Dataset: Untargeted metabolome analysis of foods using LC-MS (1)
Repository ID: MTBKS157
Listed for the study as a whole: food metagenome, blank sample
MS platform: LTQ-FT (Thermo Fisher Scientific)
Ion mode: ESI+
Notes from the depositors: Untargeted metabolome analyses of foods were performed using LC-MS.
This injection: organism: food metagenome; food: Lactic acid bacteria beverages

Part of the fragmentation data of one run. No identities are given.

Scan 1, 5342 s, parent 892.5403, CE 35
308.919 6
353.377 5
356.891 6
441.185 6
612.031 5
771.465 27
772.382 5
871.589 10
875.390 100
876.274 91
876.908 6

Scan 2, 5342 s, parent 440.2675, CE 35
211.218 16
257.210 20
267.245 19
307.342 18
327.364 20
339.383 18
351.294 26
357.142 19
395.322 28
404.961 49
409.424 38
421.688 100
422.386 75
423.279 75

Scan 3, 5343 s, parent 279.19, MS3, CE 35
94.928 7
108.907 9
137.096 9
161.013 6
173.232 7
187.158 11
189.007 6
203.140 15
221.221 31
223.155 9
233.335 8
237.034 18
243.193 28
261.291 100

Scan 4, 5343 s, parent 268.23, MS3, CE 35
212.153 100
252.204 7

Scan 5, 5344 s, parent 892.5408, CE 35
329.068 7
353.320 7
373.295 4
401.247 4
417.178 12
611.581 4
725.153 6
769.281 8
771.184 24
857.710 7
874.829 6
875.452 100

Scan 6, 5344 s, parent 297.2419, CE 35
197.099 10
211.270 7
225.007 6
237.118 6
239.142 21
243.115 7
261.219 7
279.207 100

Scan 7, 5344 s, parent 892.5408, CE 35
309.241 4
312.868 4
373.212 7
374.240 8
401.219 5
442.135 4
754.360 4
832.380 6
875.264 32
876.383 100

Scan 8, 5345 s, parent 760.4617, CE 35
639.265 5
699.425 5
743.338 100

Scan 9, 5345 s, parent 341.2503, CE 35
301.250 5
307.156 5
325.309 100

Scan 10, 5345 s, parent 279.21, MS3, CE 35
108.949 20
113.123 15
132.980 11
161.276 9
163.146 11
168.931 21
173.081 13
179.076 9
183.112 39
202.975 50
221.162 55
237.305 23
243.206 27
261.249 100

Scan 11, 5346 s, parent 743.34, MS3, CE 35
225.102 41
233.226 24
249.134 100
329.256 12
411.596 12
535.216 14
537.372 11
550.947 59
699.531 23

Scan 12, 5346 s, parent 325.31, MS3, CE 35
136.880 5
155.095 7
167.136 5
171.122 13
184.047 8
185.130 5
207.088 5
229.241 7
247.170 23
289.232 6
297.249 9
307.324 100

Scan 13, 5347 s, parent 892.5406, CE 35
771.256 14
787.435 5
875.341 100

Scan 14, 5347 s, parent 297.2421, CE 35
196.939 6
211.002 6
225.156 7
239.236 15
242.993 8
251.272 6
261.153 6
279.159 100

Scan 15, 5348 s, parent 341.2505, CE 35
305.132 4
323.342 100

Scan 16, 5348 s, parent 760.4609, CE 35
373.102 9
639.348 8
743.374 100

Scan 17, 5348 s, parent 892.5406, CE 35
296.087 5
299.018 8
328.372 6
353.348 11
360.787 7
552.433 24
590.601 10
744.436 17
772.380 15
787.389 7
813.412 31
832.475 10
875.227 9
876.370 100

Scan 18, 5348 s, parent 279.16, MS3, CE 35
94.917 23
119.154 9
123.079 9
169.154 16
182.947 34
197.073 16
203.031 27
206.701 9
221.144 33
235.222 7
237.102 39
243.256 28
261.125 100
261.759 6

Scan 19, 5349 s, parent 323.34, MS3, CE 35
121.063 6
161.091 6
169.063 39
183.006 86
197.117 31
205.129 7
245.237 18
247.335 14
253.281 6
277.313 8
281.505 6
287.302 11
295.347 6
305.262 100

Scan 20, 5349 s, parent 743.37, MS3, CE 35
221.235 19
225.353 37
271.326 38
295.389 43
339.054 45
373.167 38
375.368 63
411.236 30
506.956 28
551.122 19
593.392 25
595.058 51
611.531 51
639.402 100

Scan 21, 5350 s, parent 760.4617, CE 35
373.197 5
639.357 16
725.250 4
743.324 100

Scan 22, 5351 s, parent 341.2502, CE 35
305.316 4
323.296 100

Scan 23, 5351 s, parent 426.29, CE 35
215.141 10
220.993 9
222.890 11
253.295 9
261.179 10
265.147 10
266.114 14
281.306 12
335.992 15
356.773 18
389.819 17
395.399 13
408.207 100
409.455 10

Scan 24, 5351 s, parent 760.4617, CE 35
374.229 9
418.280 4
507.345 5
612.338 5
639.607 8
640.539 6
743.495 57
744.436 100

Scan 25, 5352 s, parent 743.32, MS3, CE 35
223.344 25
236.211 12
276.883 20
355.122 23
359.415 25
371.331 17
373.044 53
463.396 25
507.422 33
549.394 27
595.395 16
621.307 15
639.218 100
699.138 21

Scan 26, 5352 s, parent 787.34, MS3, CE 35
251.408 23
339.070 34
371.581 28
416.841 18
417.476 22
440.859 100
442.969 22
463.007 60
505.416 77
577.371 23
680.605 29
683.407 17
699.370 66
768.322 24

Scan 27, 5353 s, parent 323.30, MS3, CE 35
157.038 23
169.064 19
171.126 12
183.134 28
185.032 8
196.845 21
205.249 23
207.229 10
214.885 8
245.143 39
247.369 8
277.200 9
287.036 13
305.327 100

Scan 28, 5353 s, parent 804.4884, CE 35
311.312 4
359.150 4
373.132 5
417.059 5
441.174 4
549.229 6
683.327 15
743.382 5
786.608 5
787.364 100

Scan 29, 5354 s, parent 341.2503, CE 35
323.258 100

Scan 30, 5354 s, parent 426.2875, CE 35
252.101 6
263.245 18
280.972 33
284.305 5
332.840 5
335.951 12
357.359 8
373.138 11
385.140 4
408.284 100
409.427 69
422.201 10

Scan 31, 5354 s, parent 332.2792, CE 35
159.162 26
165.061 28
168.993 45
184.055 25
221.188 26
227.234 100
237.190 29
240.276 24
256.104 24
257.302 47
282.964 32
290.359 26
304.957 31
315.148 97

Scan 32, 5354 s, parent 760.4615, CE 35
299.276 5
328.229 5
428.253 4
639.802 8
640.446 17
725.299 6
743.372 47
744.404 100

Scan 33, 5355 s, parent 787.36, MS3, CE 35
251.250 8
265.133 14
275.400 9
311.364 17
373.089 9
416.685 14
462.865 49
639.425 24
683.305 14
699.032 100
743.041 28
769.271 13

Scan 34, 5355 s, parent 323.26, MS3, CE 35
151.105 9
169.111 34
183.114 100
197.078 25
205.233 7
223.059 6
245.081 20
247.257 32
255.254 7
277.556 14
281.277 9
287.326 23
295.254 15
305.321 89

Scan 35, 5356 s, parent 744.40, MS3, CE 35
225.108 16
249.326 13
314.190 7
353.119 8
374.482 13
404.023 18
420.067 10
427.269 7
487.319 8
549.117 13
550.146 8
640.439 100
656.382 26
700.188 34

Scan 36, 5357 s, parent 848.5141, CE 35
373.252 10
727.242 13
831.424 100

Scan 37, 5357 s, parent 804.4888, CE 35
373.204 9
549.112 4
683.380 15
743.284 7
787.345 100

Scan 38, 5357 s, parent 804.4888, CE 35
373.248 9
417.156 7
683.215 10
684.093 5
699.299 4
743.250 5
744.314 5
787.315 100
788.400 52

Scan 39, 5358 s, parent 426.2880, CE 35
227.098 8
281.307 16
283.077 4
316.335 6
339.418 12
357.855 5
377.208 6
380.183 16
390.950 22
395.024 14
396.286 5
408.110 100
409.165 25
409.808 5

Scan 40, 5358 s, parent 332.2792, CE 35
113.071 12
148.879 11
167.198 10
197.217 18
211.102 10
227.050 23
238.728 12
254.218 16
255.074 14
265.080 21
297.191 31
300.938 15
314.259 100
314.977 43

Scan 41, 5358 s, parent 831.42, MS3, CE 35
373.473 15
383.188 29
399.538 13
419.270 14
447.082 82
485.366 32
533.196 45
549.137 23
567.186 18
593.347 18
637.385 36
727.179 21
787.403 100
798.670 20

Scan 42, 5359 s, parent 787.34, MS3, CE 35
225.475 33
278.954 36
309.086 43
355.309 27
357.245 30
358.510 24
397.168 22
408.919 33
461.047 38
489.319 70
549.185 36
681.132 76
683.023 100
699.130 45

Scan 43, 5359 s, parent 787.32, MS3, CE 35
269.083 49
309.493 50
327.147 39
374.833 26
400.820 37
445.179 100
549.522 39
559.422 20
655.082 68
681.398 56
683.797 43
701.748 36
743.255 58
769.225 75

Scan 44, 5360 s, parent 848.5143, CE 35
373.271 8
727.361 18
831.339 100

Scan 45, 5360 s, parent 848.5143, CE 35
353.239 5
373.078 5
374.062 5
417.325 5
419.038 5
593.465 5
637.085 5
699.096 9
727.342 13
728.429 16
743.471 5
831.336 100
832.390 73

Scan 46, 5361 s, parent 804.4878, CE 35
353.193 6
417.166 5
683.307 7
787.294 100
788.325 42

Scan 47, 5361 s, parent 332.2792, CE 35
155.014 48
169.141 50
170.066 29
193.985 65
201.799 31
204.181 31
227.120 100
239.214 100
243.080 43
253.100 84
265.188 60
283.078 85
300.826 77
315.238 94

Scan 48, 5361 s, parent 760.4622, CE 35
226.086 5
397.353 6
407.407 6
415.114 8
639.257 10
640.325 31
655.593 10
700.271 17
708.019 8
726.037 7
743.308 58
744.284 100
744.912 7
745.518 6

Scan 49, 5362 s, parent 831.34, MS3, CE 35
283.244 62
329.139 13
357.337 57
373.174 66
399.559 100
445.242 39
487.556 20
530.020 68
558.589 20
593.268 58
637.336 30
727.249 12
787.321 59

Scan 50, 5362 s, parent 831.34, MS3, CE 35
373.421 35
417.263 24
666.762 100
759.239 32
787.414 26

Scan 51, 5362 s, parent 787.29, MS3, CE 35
269.253 24
275.243 100
322.673 66
373.039 18
592.604 33
683.296 29
743.365 38
769.264 67

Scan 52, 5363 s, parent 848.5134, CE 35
373.207 8
417.082 7
727.310 18
831.341 100

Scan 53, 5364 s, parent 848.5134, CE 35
251.218 6
353.265 5
373.250 9
374.332 6
419.377 5
463.345 5
505.113 4
727.297 24
728.342 6
787.556 9
831.272 100
832.378 65

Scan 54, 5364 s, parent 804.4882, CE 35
311.905 5
353.173 6
373.201 4
417.112 10
682.748 12
683.513 5
684.322 9
787.332 100
788.316 62

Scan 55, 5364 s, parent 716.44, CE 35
595.250 12
699.328 100

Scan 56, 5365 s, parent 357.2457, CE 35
251.294 14
341.286 100

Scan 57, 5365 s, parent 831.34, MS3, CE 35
271.104 28
338.614 11
352.372 23
373.426 83
397.851 14
401.262 14
463.537 11
535.333 24
564.241 15
639.237 15
683.363 25
727.182 100
812.513 9
813.336 41

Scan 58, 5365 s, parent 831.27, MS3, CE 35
324.214 54
463.439 57
475.712 75
727.388 51
813.103 100

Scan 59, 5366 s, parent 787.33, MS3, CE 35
249.234 25
271.343 28
297.260 100
311.323 56
397.285 55
447.264 38
463.079 59
593.401 52
639.437 41
683.133 70
699.367 36
726.094 51
743.383 35
768.863 37

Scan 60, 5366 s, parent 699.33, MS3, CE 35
225.149 22
235.055 30
353.087 20
373.131 48
401.322 36
403.269 29
417.023 30
419.356 21
551.282 27
593.437 35
595.456 100
611.359 57
681.526 36
689.718 64

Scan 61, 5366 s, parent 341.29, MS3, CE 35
111.118 13
135.095 22
149.225 10
173.180 16
186.924 26
201.219 13
207.304 6
233.060 87
235.541 12
245.519 11
247.292 21
251.344 49
285.585 7
323.310 100

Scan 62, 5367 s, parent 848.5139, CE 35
373.206 7
417.004 7
727.207 17
743.277 4
787.493 4
831.344 100
832.368 59

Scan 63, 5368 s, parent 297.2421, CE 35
211.223 5
225.211 6
239.150 18
243.218 7
261.250 6
279.161 100

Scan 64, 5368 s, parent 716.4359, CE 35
339.396 6
373.322 5
595.293 13
699.328 100

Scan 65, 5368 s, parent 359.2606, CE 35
247.120 6
251.283 28
265.255 8
315.284 4
341.251 100

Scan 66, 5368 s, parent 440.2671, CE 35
135.101 14
142.917 13
149.183 14
175.135 18
245.096 14
258.860 16
281.266 20
339.249 14
373.115 11
404.302 52
405.181 23
408.201 16
422.129 100
423.321 37

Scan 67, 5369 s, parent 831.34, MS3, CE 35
311.485 14
399.343 13
400.967 29
411.216 30
439.395 12
445.153 25
507.359 30
533.089 35
549.137 25
551.208 47
639.132 89
727.284 100
743.466 91
784.461 13

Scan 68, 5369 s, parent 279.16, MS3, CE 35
94.789 13
134.859 22
146.860 13
151.099 17
159.016 17
168.975 31
173.010 11
183.108 29
188.686 12
203.242 43
205.319 10
221.124 69
243.297 47
261.227 100

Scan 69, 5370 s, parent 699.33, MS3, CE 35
225.282 19
264.933 11
269.440 10
271.055 12
277.267 9
299.291 12
311.388 16
373.465 16
419.151 36
420.233 12
595.327 100
611.220 14
637.165 11
655.160 18

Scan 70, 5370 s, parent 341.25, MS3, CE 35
120.987 21
135.287 35
161.158 17
165.138 17
171.121 21
172.970 53
185.066 25
201.104 20
217.253 20
233.302 94
239.109 21
247.351 55
251.201 90
323.371 100

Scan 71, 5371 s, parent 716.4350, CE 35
595.252 12
699.290 100

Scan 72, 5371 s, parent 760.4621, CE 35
373.099 6
611.358 4
637.129 4
639.330 8
699.217 5
743.315 100

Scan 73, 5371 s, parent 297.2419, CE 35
197.027 5
225.073 5
237.229 7
239.077 17
243.216 6
261.140 8
279.184 100
280.230 6

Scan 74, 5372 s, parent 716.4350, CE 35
594.192 5
595.305 19
596.364 6
699.246 100
700.275 75

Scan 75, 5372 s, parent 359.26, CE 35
247.260 5
251.252 29
265.317 17
315.335 4
323.252 4
341.336 100

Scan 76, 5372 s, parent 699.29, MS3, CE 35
248.235 20
251.574 44
311.332 45
312.668 15
381.273 23
401.172 10
461.279 18
505.175 12
523.461 31
549.310 18
567.122 28
595.189 100
611.301 30
655.314 59

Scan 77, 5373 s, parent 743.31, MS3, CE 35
220.867 66
264.962 37
311.243 100
327.110 71
400.954 57
441.021 84
445.247 26
447.142 25
471.388 51
488.866 44
506.983 41
636.432 25
639.336 92
699.471 94

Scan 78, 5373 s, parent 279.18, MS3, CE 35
108.878 14
133.078 10
137.044 13
140.992 10
159.134 15
161.229 13
173.147 9
175.157 12
203.350 23
219.188 10
221.279 58
237.223 35
243.293 40
261.279 100

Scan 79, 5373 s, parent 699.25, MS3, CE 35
207.096 28
220.942 17
249.163 27
277.313 15
309.367 27
373.199 31
403.285 30
418.866 16
445.121 31
551.417 62
592.553 24
595.233 100
627.740 30
655.397 98

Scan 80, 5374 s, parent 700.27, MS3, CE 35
224.940 39
249.096 13
308.914 25
311.214 28
315.259 19
373.163 46
397.536 15
417.822 14
487.541 16
507.000 17
551.193 21
595.275 100
596.433 29
681.414 24

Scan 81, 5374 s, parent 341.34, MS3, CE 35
121.082 36
135.254 13
158.967 14
173.123 26
198.777 11
229.252 9
233.205 20
247.359 12
251.406 24
255.210 7
266.942 7
285.096 7
319.012 11
323.385 100

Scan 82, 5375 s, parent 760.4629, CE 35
373.293 7
417.044 4
639.326 13
743.288 100

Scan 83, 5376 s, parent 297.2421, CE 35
183.083 4
197.125 6
225.061 5
237.189 5
239.154 22
243.224 5
279.154 100

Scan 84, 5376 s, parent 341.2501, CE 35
247.248 5
323.350 100

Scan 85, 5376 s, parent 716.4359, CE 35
373.191 6
417.019 6
593.402 5
594.872 6
595.481 11
596.343 6
611.343 4
655.231 7
656.352 5
699.332 100
700.350 74

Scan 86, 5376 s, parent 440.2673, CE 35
263.097 15
272.178 20
347.342 14
387.207 13
391.205 13
398.725 18
404.299 27
405.155 23
409.946 18
411.413 14
412.219 18
422.021 100
423.106 80
423.728 28

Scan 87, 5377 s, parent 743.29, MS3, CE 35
296.718 84
365.478 13
370.756 19
461.267 48
489.002 100
489.609 13
592.844 57
639.419 67
699.565 16

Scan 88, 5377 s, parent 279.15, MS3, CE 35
85.077 21
94.958 30
109.051 20
119.117 19
122.974 54
149.242 30
151.158 40
164.971 38
169.095 47
187.183 19
203.244 49
221.204 79
237.404 32
261.388 100

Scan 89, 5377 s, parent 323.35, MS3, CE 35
133.235 12
155.075 10
169.080 48
183.185 83
197.069 30
205.210 23
225.332 13
245.275 15
247.236 22
265.277 16
277.269 13
287.428 37
295.187 22
305.240 100

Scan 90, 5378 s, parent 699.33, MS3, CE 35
249.270 33
251.462 49
269.595 31
313.140 71
321.068 28
355.709 31
373.358 56
505.148 33
551.501 23
595.363 100
637.151 36
654.721 75
655.498 33
681.494 49

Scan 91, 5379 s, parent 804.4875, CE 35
373.180 8
417.077 5
683.233 15
787.284 100
